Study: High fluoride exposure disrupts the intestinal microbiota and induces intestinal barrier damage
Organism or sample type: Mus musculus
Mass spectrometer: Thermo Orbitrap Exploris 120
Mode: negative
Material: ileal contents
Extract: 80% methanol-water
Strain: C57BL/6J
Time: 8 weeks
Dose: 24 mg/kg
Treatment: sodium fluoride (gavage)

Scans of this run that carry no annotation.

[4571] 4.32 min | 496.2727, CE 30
496.0811: 1
496.1196: 1
496.2719: 100
496.4631: 1

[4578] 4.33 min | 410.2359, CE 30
80.9652: 1
96.9599: 14
97.9594: 1
98.9557: 1
171.1022: 1
308.1937: 1
328.2202: 1
330.2362: 4
392.1814: 1
410.2359: 100

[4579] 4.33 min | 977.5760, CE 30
487.2357: 1
498.2877: 3
514.2823: 100
515.2855: 5

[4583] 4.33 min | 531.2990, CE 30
59.0342: 4
463.2881: 1
531.2976: 100

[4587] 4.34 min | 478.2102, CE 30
88.0403: 2
124.0065: 1
149.9863: 11
478.2101: 100

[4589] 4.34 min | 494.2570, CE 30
54.9184: 4
297.1175: 1
494.2556: 100

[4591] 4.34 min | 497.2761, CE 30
321.2068: 1
497.2747: 100

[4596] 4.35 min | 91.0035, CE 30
44.9981: 100

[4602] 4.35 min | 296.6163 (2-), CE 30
96.9599: 31
296.6163: 71
298.1169: 100
496.2757: 9
497.2762: 24
498.2713: 7

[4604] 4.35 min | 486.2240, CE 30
53.9143: 1
54.0258: 4
61.9882: 2
79.9570: 1
96.9599: 10
116.9283: 1
164.8953: 1
439.2694: 5
440.2721: 4
486.2220: 100

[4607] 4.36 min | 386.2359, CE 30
386.1032: 1
386.2353: 100
386.3372: 1
386.3666: 1

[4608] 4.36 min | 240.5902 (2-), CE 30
63.9623: 61
79.9572: 100
132.9966: 5
150.9943: 10
234.0803: 6
240.5905: 11
289.1347: 24
302.1427: 5
330.1372: 48
331.1404: 9

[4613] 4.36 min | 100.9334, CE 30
55.0188: 1
57.0346: 1
59.0138: 1
73.0294: 4
100.9334: 100

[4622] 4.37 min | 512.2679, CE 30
56.9196: 4
297.1182: 2
406.2941: 1
429.2104: 1
512.2661: 100

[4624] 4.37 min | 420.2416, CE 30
403.2455: 1
420.2415: 100

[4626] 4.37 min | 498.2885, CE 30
497.2761: 1
498.0940: 1
498.2872: 100
498.4409: 1
498.4795: 1

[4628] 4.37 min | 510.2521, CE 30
297.1183: 2
298.1165: 1
510.2502: 100

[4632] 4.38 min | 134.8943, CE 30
134.8667: 6
134.8943: 100
134.9217: 1
135.0311: 1

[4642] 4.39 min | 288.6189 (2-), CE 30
79.9572: 1
96.9599: 2
288.6185: 100
480.2765: 1

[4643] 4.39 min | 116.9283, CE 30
73.0294: 3
99.9256: 2
116.9283: 100

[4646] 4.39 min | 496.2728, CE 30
495.3210: 2
496.0802: 1
496.2714: 100
496.4637: 1

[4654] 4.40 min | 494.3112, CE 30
54.9186: 8
54.9209: 4
54.9246: 21
74.0246: 5
104.0351: 16
297.1184: 3
432.3107: 18
464.3007: 100
465.3045: 6
476.2997: 6

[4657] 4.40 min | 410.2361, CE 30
96.9599: 3
328.2211: 1
330.2357: 1
410.2378: 100

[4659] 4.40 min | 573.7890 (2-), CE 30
295.6081: 2
296.1097: 2
296.6160: 100
297.1179: 23
297.6158: 3
494.2547: 1

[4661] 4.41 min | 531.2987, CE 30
59.0342: 4
327.2158: 1
484.3539: 1
485.3578: 1
531.2974: 100

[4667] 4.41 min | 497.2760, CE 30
96.9599: 2
113.0242: 2
175.0240: 1
321.1691: 3
407.2962: 1
497.2750: 100

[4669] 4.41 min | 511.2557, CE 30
56.9196: 2
87.0086: 1
152.9951: 1
193.0349: 1
283.2626: 1
298.1170: 1
335.2205: 1
407.2759: 1
465.3242: 2
511.2542: 100

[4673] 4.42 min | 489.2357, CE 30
96.9600: 1
489.2363: 100

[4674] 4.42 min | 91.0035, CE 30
44.9981: 100

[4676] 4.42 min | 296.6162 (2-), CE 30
96.9599: 3
296.6160: 100
496.2729: 3
497.2745: 1

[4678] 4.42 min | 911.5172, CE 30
487.2346: 100
488.2383: 6
489.2381: 1

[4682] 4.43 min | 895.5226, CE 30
487.2343: 100
488.2377: 4

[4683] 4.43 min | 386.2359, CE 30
80.9651: 1
386.2351: 100

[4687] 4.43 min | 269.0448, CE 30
268.9682: 1
269.0443: 100
269.1215: 1

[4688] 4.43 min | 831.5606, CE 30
407.2784: 100
408.2824: 5
423.2738: 8

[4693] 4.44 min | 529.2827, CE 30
96.9599: 1
529.2821: 100

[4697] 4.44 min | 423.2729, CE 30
96.9598: 1
209.1290: 1
359.2682: 1
405.2632: 1
423.2729: 100

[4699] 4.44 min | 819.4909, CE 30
408.2826: 2
409.2852: 2
487.2353: 100
488.2394: 4

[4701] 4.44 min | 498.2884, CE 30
497.2762: 1
498.0944: 1
498.2870: 100
498.4407: 1
498.4792: 1

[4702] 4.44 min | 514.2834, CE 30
514.0804: 1
514.2822: 100
514.4429: 1
514.4834: 1

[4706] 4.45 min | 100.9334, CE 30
59.0138: 1
73.0294: 2
100.9334: 100

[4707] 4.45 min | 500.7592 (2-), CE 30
288.6188: 8
289.1198: 2
295.6085: 1
296.1130: 1
296.6161: 100
297.1183: 27
297.6171: 3
457.2921: 1

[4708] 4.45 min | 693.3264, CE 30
269.0448: 100
270.0485: 3
485.3255: 1

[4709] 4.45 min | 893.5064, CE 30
469.2229: 1
484.3524: 1
485.2201: 85
486.2238: 4
487.2353: 100
488.2385: 7
489.2373: 2

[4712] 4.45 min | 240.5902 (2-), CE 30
63.9623: 63
79.9572: 100
132.9962: 5
150.9943: 9
165.0096: 5
234.0804: 5
240.5900: 9
289.1347: 22
330.1373: 46
331.1405: 7

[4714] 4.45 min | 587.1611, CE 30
116.9283: 13
180.8900: 100
471.1833: 7
485.2211: 9
489.1931: 16
507.2044: 27
541.1534: 5
551.1411: 6
569.1473: 4
587.1594: 46

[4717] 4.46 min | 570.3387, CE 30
180.0663: 2
389.2683: 1
390.2725: 1
570.3348: 100

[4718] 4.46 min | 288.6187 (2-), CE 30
79.9572: 1
96.9600: 2
288.6186: 100
480.2782: 2
481.2834: 1

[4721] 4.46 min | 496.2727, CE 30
450.3207: 1
496.2717: 100

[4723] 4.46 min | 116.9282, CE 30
73.0294: 2
99.9257: 1
116.9283: 100

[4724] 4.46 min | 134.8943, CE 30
134.8655: 5
134.8943: 100
134.9214: 1

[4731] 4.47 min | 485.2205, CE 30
53.9143: 4
96.9599: 3
485.2193: 100

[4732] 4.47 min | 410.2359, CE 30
96.9599: 3
330.2368: 1
410.2372: 100

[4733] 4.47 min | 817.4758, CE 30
487.2349: 100
488.2385: 6

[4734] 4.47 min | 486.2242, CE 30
53.9144: 1
54.0223: 1
54.0259: 4
60.0298: 2
61.9882: 1
96.9599: 16
100.9337: 1
116.9282: 1
164.8951: 1
486.2237: 100

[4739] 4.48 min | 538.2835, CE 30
152.9957: 2
458.2896: 2
478.2599: 1
538.2825: 100

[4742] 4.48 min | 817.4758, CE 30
329.2323: 2
487.2356: 69
488.2385: 100
489.2359: 78
489.3068: 3
490.2377: 3

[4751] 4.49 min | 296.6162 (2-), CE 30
96.9599: 3
253.1228: 1
296.6160: 100
496.2733: 3
497.2777: 1

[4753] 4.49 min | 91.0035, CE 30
44.9981: 100

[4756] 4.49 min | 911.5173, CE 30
487.2347: 100
488.2383: 7

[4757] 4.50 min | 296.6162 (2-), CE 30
96.9599: 3
189.0556: 1
253.1232: 1
296.6161: 100
298.1167: 3
496.2720: 3
497.2797: 1

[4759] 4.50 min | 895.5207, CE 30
407.1739: 1
486.2938: 1
487.2351: 100
488.2386: 23
489.2375: 15
489.3198: 1
490.2385: 1

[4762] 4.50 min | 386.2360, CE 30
386.1039: 1
386.1310: 1
386.2354: 100
386.3375: 1
386.3665: 1

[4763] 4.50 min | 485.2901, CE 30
53.9109: 1
53.9145: 5
53.9184: 1
53.9221: 5
96.9599: 4
423.2892: 1
441.3006: 1
485.2910: 100

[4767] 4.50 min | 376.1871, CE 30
63.9623: 16
79.9572: 35
80.9651: 34
96.9599: 14
183.1385: 10
184.1421: 12
294.2148: 49
295.2272: 13
296.2304: 100
376.1868: 84

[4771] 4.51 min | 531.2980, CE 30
59.0342: 4
485.2899: 5
531.2971: 100

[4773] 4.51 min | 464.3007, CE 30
74.0246: 3
464.2997: 100

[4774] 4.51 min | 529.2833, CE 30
96.9598: 1
200.8584: 5
201.8575: 1
297.1184: 2
529.2820: 100

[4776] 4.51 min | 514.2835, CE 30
513.2780: 1
514.0800: 1
514.2826: 100
514.4437: 1
514.4841: 1

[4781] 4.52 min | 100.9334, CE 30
59.0137: 1
73.0294: 2
100.9333: 100

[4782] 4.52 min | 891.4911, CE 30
464.3004: 2
465.3044: 3
466.3075: 2
469.2229: 1
485.2178: 2
485.2923: 9
486.2930: 1
487.2352: 100
488.2389: 6

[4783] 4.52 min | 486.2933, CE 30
54.0260: 3
54.0337: 4
60.0066: 2
61.9882: 2
96.9599: 20
100.9336: 2
116.9283: 4
164.8948: 3
450.1446: 2
486.2950: 100

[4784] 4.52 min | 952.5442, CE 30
464.3004: 1
487.2348: 100
488.2383: 5

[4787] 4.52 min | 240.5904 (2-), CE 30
63.9623: 64
79.9572: 100
132.9962: 6
150.9942: 10
234.0804: 6
240.5902: 11
289.1346: 26
302.1420: 5
330.1373: 49
331.1398: 9

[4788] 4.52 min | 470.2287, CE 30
61.9882: 1
96.9599: 4
423.2737: 7
424.2772: 13
470.2282: 100

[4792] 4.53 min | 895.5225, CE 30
485.2924: 1
486.2979: 2
487.2348: 100
488.2367: 5

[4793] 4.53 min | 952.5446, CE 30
464.3014: 2
487.2355: 100
488.2386: 47
489.2364: 3
545.2761: 3

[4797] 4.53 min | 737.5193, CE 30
171.1023: 2
229.1434: 1
329.2323: 100
330.2356: 4

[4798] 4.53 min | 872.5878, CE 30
407.2788: 1
463.3062: 3
464.3004: 100
465.3048: 8

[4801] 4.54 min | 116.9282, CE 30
73.0294: 1
99.9256: 1
116.9283: 100

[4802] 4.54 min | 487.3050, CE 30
96.9599: 7
487.3066: 100

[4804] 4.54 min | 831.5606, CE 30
407.2792: 7
408.2823: 2
421.2585: 3
422.2620: 4
423.2735: 100
424.2776: 5

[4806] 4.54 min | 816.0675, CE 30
407.2786: 100
408.2822: 17

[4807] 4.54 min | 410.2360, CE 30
96.9599: 4
330.2369: 1
410.2372: 100

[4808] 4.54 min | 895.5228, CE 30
407.2794: 1
487.2359: 81
487.3086: 50
488.2384: 100
488.3100: 66
489.2364: 71
489.3160: 34
490.2379: 2

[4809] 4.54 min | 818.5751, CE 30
407.2791: 54
408.2823: 100
409.2846: 82
410.2879: 25
487.2347: 1
488.2374: 1

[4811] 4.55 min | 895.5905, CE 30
485.2908: 1
486.2955: 2
487.2358: 100
487.3067: 37
488.2386: 5
488.3124: 1

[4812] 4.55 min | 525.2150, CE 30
78.9589: 13
116.9283: 24
152.9955: 100
153.9990: 5
171.0061: 4
283.2628: 1
437.2662: 30
438.2697: 18
487.3065: 3
488.3081: 1

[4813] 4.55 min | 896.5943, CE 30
487.2357: 100
487.3073: 62
488.2382: 73
488.3109: 35
489.2370: 5
489.3180: 2

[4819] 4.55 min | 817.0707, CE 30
407.2789: 95
408.2821: 100
409.2853: 12

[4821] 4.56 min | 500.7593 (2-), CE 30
295.6094: 2
296.1119: 2
296.5842: 2
296.6162: 100
297.1186: 25
297.6168: 2
464.3013: 1

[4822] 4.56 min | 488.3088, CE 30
96.9600: 6
488.3099: 100

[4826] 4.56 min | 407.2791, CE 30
405.2641: 1
407.2781: 100

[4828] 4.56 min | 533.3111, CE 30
80.9652: 3
87.0091: 4
152.9961: 3
175.0251: 3
289.1202: 5
305.2482: 14
407.2793: 2
487.3057: 100
488.3092: 7
489.3268: 2

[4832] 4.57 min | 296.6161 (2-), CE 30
96.9600: 3
296.6160: 100
496.2727: 3
497.2776: 1

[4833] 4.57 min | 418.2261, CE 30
79.9574: 1
304.1218: 1
318.1369: 1
400.2157: 2
418.2256: 100

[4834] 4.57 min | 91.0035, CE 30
44.9981: 100

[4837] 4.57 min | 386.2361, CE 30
386.1322: 1
386.2353: 100
386.3384: 1
386.3662: 1

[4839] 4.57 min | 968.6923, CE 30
922.6837: 100
923.6884: 14

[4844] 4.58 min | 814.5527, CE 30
404.2521: 1
405.2632: 19
406.2671: 10
407.2781: 100
408.2821: 4

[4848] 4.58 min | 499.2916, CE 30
498.2881: 14
499.0952: 1
499.2904: 100
499.4447: 1
499.4827: 1

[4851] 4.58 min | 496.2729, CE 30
496.0813: 1
496.1193: 1
496.2718: 100
496.4641: 1

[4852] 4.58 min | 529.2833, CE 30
96.9600: 1
529.2817: 100

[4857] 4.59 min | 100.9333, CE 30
73.0294: 1
100.9333: 100

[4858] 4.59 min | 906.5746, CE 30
496.2706: 2
497.2755: 4
498.2873: 100
499.2913: 6

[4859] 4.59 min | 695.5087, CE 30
287.2220: 100
288.2254: 5

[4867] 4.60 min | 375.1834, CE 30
63.9631: 19
65.9589: 30
79.9572: 20
81.9530: 28
183.1386: 55
184.1421: 12
293.2115: 21
295.2268: 100
297.2333: 46
359.1726: 16

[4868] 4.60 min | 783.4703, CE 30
96.9599: 4
183.1388: 7
245.0853: 2
293.2101: 7
295.2273: 67
296.2296: 3
357.1729: 4
375.1834: 100
376.1883: 4
407.2797: 3

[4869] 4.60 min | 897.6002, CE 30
407.2792: 4
444.3182: 4
487.2340: 32
487.3069: 60
488.2367: 52
488.3100: 100
489.2360: 67
489.3154: 78
490.2366: 4
490.3206: 4

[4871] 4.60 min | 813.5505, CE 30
403.2481: 4
404.2516: 5
405.2629: 100
406.2666: 5
407.2787: 47
408.2826: 3
425.2898: 3

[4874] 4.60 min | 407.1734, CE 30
405.2636: 100
407.1688: 82

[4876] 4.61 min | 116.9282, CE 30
73.0294: 1
99.9257: 2
116.9283: 100

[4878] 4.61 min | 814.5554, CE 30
405.2638: 4
406.2673: 2
407.2779: 100
408.2813: 1
425.2896: 5

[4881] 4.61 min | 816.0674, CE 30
407.2786: 100
408.2824: 18
425.2896: 4

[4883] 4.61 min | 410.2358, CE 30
96.9599: 5
330.2369: 1
410.2379: 100

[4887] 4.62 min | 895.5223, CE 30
407.2790: 3
425.3047: 1
443.3158: 13
487.2353: 100
487.3063: 87
488.2376: 5
488.3118: 3

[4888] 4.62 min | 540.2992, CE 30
60.0342: 4
540.2975: 100

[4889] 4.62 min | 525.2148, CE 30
78.9590: 11
116.9283: 26
152.9955: 100
153.9989: 6
171.0062: 4
283.2627: 1
407.2776: 1
437.2665: 30
438.2698: 19
